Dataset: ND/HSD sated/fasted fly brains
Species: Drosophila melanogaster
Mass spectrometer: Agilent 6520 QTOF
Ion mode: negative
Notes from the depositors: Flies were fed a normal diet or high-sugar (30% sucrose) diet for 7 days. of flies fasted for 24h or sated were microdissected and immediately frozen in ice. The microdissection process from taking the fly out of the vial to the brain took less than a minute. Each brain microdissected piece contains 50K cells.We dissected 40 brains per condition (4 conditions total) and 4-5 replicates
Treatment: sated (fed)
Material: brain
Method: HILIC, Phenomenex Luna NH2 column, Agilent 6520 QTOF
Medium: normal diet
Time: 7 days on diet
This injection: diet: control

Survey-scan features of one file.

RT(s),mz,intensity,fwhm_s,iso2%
749,484.704,2.3e3,8,-
749,424.750,2.1e3,6,-
749,482.709,2.1e3,6,-
749,374.808,1.8e3,12,-
749,374.888,1.6e3,12,-
749,372.889,1.5e3,13,-
749,432.841,1.4e3,6,-
749,490.795,1.4e3,7,-
749,486.704,1.2e3,4,-
749,785.487,1.2e3,4,-
749,308.837,9.3e2,7,-
750,316.850,3.3e3,16,-
750,550.674,3.2e3,7,-
750,256.976,3.1e3,21,-
750,548.676,3.1e3,7,-
750,398.932,2.7e3,15,-
750,290.892,2.6e3,8,-
750,432.764,2.6e3,10,-
750,608.628,2.6e3,6,-
750,552.671,2.5e3,7,-
750,490.718,2.5e3,10,-
750,492.716,2.4e3,7,-
750,606.634,2.3e3,7,-
750,318.846,1.8e3,13,-
750,456.806,1.8e3,12,-
750,255.276,1.7e3,39,-
750,294.885,1.6e3,10,-
750,668.582,1.6e3,4,-
750,430.765,1.6e3,7,-
750,372.810,1.5e3,10,-
750,318.929,1.5e3,16,-
750,664.586,1.4e3,6,-
750,474.753,1.4e3,13,-
750,470.756,1.3e3,9,-
750,454.889,1.3e3,13,-
750,414.881,1.3e3,7,-
750,514.842,1.3e3,8,-
750,458.804,1.2e3,10,-
750,436.760,8.0e2,4,-
751,314.853,3.1e3,11,-
